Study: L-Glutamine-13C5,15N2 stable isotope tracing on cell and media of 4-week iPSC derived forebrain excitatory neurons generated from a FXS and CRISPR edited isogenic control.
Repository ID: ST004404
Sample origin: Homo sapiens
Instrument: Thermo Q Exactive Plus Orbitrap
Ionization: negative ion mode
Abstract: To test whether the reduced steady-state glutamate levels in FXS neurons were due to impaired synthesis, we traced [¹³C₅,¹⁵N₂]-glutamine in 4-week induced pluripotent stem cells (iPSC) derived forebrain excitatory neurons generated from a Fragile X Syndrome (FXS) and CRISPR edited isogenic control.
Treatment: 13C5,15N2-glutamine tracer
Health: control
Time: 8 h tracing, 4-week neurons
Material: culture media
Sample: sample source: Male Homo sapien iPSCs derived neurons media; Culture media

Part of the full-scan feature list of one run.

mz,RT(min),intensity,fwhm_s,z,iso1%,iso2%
132.039,1.06,8.4e4,9,-,-,-
148.062,1.06,8.0e4,9,-,-,-
242.105,1.06,7.8e4,5,-,-,-
115.029,1.06,7.3e4,9,-,-,-
217.073,1.06,7.1e4,7,-,-,-
101.023,1.10,2.6e5,25,-,-,-
225.089,1.13,1.9e5,3,-,-,-
211.073,1.13,1.2e5,10,-,-,-
237.089,1.13,1.0e5,9,-,-,-
230.105,1.13,9.3e4,3,-,-,-
185.046,1.13,8.9e4,17,-,-,-
255.100,1.13,7.1e4,9,-,-,-
225.089,1.20,1.4e5,12,-,-,-
228.089,1.25,9.6e4,9,-,-,-
122.071,1.25,8.6e4,13,-,-,-
94.040,1.25,8.1e4,20,-,-,-
118.004,1.25,7.9e4,17,-,-,-
106.048,1.25,7.8e4,6,-,-,-
230.105,1.25,7.4e4,6,-,-,-
136.051,1.27,5.8e5,15,1,6,-
108.019,1.27,3.2e5,9,-,-,-
94.003,1.27,2.0e5,6,-,-,-
76.003,1.27,1.7e5,6,-,-,-
98.035,1.27,1.2e5,9,-,-,-
104.024,1.27,1.1e5,7,-,-,-
132.019,1.27,1.1e5,7,-,-,-
146.054,1.27,1.1e5,9,-,-,-
100.998,1.27,9.1e4,6,-,-,-
115.014,1.27,9.1e4,6,-,-,-
79.029,1.27,8.3e4,7,-,-,-
137.046,1.27,7.4e4,10,-,-,-
99.019,1.42,5.9e5,6,-,-,-
143.035,1.42,8.2e4,26,-,-,-
199.073,1.42,7.8e4,6,-,-,-
201.089,1.42,7.4e4,6,-,-,-
116.927,1.56,3.0e5,33,-,-,-
117.045,1.56,1.1e5,22,-,-,-
119.043,1.56,7.6e4,20,-,-,-
93.008,1.76,6.0e5,17,-,-,-
76.003,1.76,3.0e5,7,-,-,-
117.020,1.76,2.8e5,17,-,-,-
225.089,1.76,2.7e5,12,1,13,15
147.030,1.76,2.3e5,4,-,-,-
159.030,1.76,2.2e5,7,-,-,-
156.056,1.76,2.2e5,10,-,-,-
146.054,1.76,2.0e5,15,-,-,-
155.035,1.76,2.0e5,7,-,-,-
228.089,1.76,2.0e5,17,-,-,-
179.057,1.76,1.9e5,7,-,-,-
200.057,1.76,1.8e5,12,-,-,-
169.051,1.76,1.8e5,12,-,-,-
76.987,1.76,1.7e5,23,-,-,-
237.089,1.76,1.7e5,8,-,-,-
177.041,1.76,1.6e5,12,-,-,-
239.105,1.76,1.6e5,9,1,20,-
205.073,1.76,1.6e5,12,-,-,-
243.100,1.76,1.6e5,4,-,-,-
137.046,1.76,1.6e5,10,-,-,-
162.030,1.76,1.5e5,15,-,-,-
211.073,1.76,1.5e5,23,-,-,-
203.057,1.76,1.5e5,7,-,-,-
100.998,1.76,1.4e5,10,-,-,-
118.004,1.76,1.4e5,6,-,-,-
97.003,1.76,1.4e5,9,-,-,-
148.062,1.76,1.4e5,22,-,-,-
158.035,1.76,1.4e5,23,-,-,-
143.035,1.76,1.4e5,16,-,-,-
188.093,1.76,1.3e5,22,-,-,-
176.057,1.76,1.3e5,12,-,-,-
132.039,1.76,1.3e5,6,-,-,-
255.100,1.76,1.2e5,4,-,-,-
153.030,1.76,1.2e5,35,-,-,-
115.029,1.76,1.2e5,12,-,-,-
226.073,1.76,1.2e5,7,-,-,-
131.043,1.76,1.2e5,6,-,-,-
229.084,1.76,1.2e5,15,-,-,-
79.029,1.76,1.2e5,9,-,-,-
223.073,1.76,1.2e5,7,-,-,-
241.084,1.76,1.1e5,16,-,-,-
227.105,1.76,1.1e5,7,-,-,-
176.046,1.76,1.1e5,30,-,-,-
213.078,1.76,1.1e5,19,-,-,-
94.040,1.76,1.1e5,31,-,-,-
180.077,1.76,1.1e5,23,-,-,-
146.046,1.76,1.1e5,4,-,-,-
95.060,1.76,1.1e5,33,-,-,-
109.003,1.76,1.1e5,7,-,-,-
149.035,1.76,1.1e5,28,-,-,-
122.071,1.76,1.1e5,35,-,-,-
123.030,1.76,1.1e5,4,-,-,-
172.070,1.76,1.1e5,16,-,-,-
190.062,1.76,1.0e5,6,-,-,-
100.003,1.76,1.0e5,39,-,-,-
185.046,1.76,1.0e5,26,-,-,-
218.104,1.76,1.0e5,26,-,-,-
215.093,1.76,1.0e5,13,-,-,-
93.044,1.76,1.0e5,25,-,-,-
253.084,1.76,9.9e4,3,-,-,-
197.083,1.76,9.5e4,22,-,-,-
144.019,1.76,9.5e4,17,-,-,-
257.116,1.76,9.5e4,4,-,-,-
149.054,1.76,9.4e4,22,-,-,-
217.073,1.76,9.3e4,16,-,-,-
154.061,1.76,9.2e4,28,-,-,-
218.068,1.76,9.2e4,12,-,-,-
174.041,1.76,9.2e4,4,-,-,-
96.044,1.76,9.2e4,26,-,-,-
170.046,1.76,9.2e4,22,-,-,-
147.055,1.76,9.0e4,35,-,-,-
230.068,1.76,9.0e4,8,-,-,-
125.071,1.76,8.9e4,29,-,-,-
141.030,1.76,8.9e4,29,-,-,-
72.992,1.76,8.9e4,25,-,-,-
108.044,1.76,8.8e4,38,-,-,-
187.081,1.76,8.8e4,10,-,-,-
212.057,1.76,8.8e4,26,-,-,-
119.048,1.76,8.7e4,6,-,-,-
137.071,1.76,8.6e4,29,-,-,-
246.100,1.76,8.6e4,6,-,-,-
124.014,1.76,8.6e4,4,-,-,-
153.066,1.76,8.2e4,36,-,-,-
121.003,1.76,8.0e4,6,-,-,-
151.070,1.76,7.9e4,15,-,-,-
219.088,1.76,7.8e4,10,-,-,-
131.060,1.76,7.7e4,6,-,-,-
266.116,1.76,7.7e4,13,-,-,-
158.054,1.76,7.6e4,26,-,-,-
126.019,1.76,7.6e4,33,-,-,-
222.078,1.76,7.5e4,6,-,-,-
182.056,1.76,7.4e4,7,-,-,-
132.029,1.76,7.2e4,7,-,-,-
163.050,1.76,7.1e4,15,-,-,-
224.094,1.78,1.2e5,9,-,-,-
232.084,1.78,1.0e5,12,-,-,-
251.105,1.78,1.0e5,10,-,-,-
240.089,1.78,9.5e4,10,-,-,-
72.008,1.78,7.4e4,25,-,-,-
227.068,1.78,7.1e4,6,-,-,-
136.014,1.83,9.4e4,26,-,-,-
76.003,1.86,1.7e5,13,-,-,-
141.066,1.86,9.6e4,35,-,-,-
795.520,1.86,9.2e4,7,1,55,-
838.562,1.88,4.7e5,12,1,51,-
836.546,1.88,2.6e5,10,1,55,-
747.520,1.88,1.5e5,12,-,-,-
861.550,1.88,1.2e5,9,1,77,-
835.533,1.88,8.0e4,6,-,-,-
797.535,1.88,7.5e4,7,-,-,-
485.283,1.88,1.5e5,9,1,39,-
421.227,1.88,1.3e5,9,1,26,-
418.777,1.88,9.5e4,10,2,61,-
887.566,1.90,6.3e5,10,1,48,22
810.531,1.90,5.6e5,10,1,47,-
812.546,1.90,4.1e5,12,1,45,19
317.140,1.90,3.3e5,9,1,18,-
883.536,1.90,2.8e5,10,1,68,-
786.531,1.90,2.6e5,13,1,33,-
760.515,1.90,2.4e5,13,1,53,-
788.546,1.90,2.3e5,17,1,49,-
859.536,1.90,2.1e5,10,1,63,-
857.520,1.90,1.4e5,10,1,57,-
333.171,1.90,1.3e5,9,1,22,-
758.499,1.90,8.4e4,11,-,-,-
473.283,1.90,8.3e4,14,1,38,-
784.515,1.90,7.1e4,7,-,-,-
405.769,1.91,8.0e4,9,2,55,-
748.530,1.93,3.9e5,20,-,-,-
404.761,1.93,1.7e5,7,2,38,-
738.510,1.93,1.6e5,20,-,-,-
776.562,1.93,1.4e5,21,1,48,-
369.301,1.93,7.5e4,12,-,-,-
284.261,1.93,7.2e4,6,-,-,-
750.546,1.95,5.8e5,27,-,-,-
722.515,1.95,3.7e5,21,1,41,-
764.524,1.95,3.0e5,13,1,48,-
742.541,1.95,2.7e5,26,1,50,-
279.161,1.95,2.6e5,13,1,19,-
724.530,1.95,2.2e5,26,1,45,-
269.249,1.95,2.2e5,15,1,23,-
149.009,1.95,1.9e5,14,-,-,-
166.040,1.95,1.8e5,14,-,-,-
769.560,1.95,1.5e5,29,-,-,-
429.374,1.95,1.2e5,13,1,34,-
314.247,1.95,8.9e4,9,-,-,-
313.079,1.96,7.0e5,13,-,-,-
223.028,1.98,7.5e5,17,-,-,-
91.021,1.98,4.9e5,23,-,-,-
269.132,1.98,3.0e5,10,1,22,-
447.135,1.98,2.8e5,8,1,20,-
248.080,1.98,2.6e5,12,2,25,-
749.534,1.98,1.9e5,21,-,-,-
740.525,1.98,1.6e5,20,-,-,-
412.180,1.98,1.5e5,9,1,27,-
753.565,1.98,1.4e5,31,-,-,-
241.056,1.98,1.4e5,14,-,-,-
242.105,1.98,1.2e5,5,-,-,-
243.100,1.98,1.2e5,5,-,-,-
315.075,1.98,1.2e5,9,-,-,-
869.576,1.98,8.6e4,7,-,-,-
137.071,1.98,8.5e4,7,-,-,-
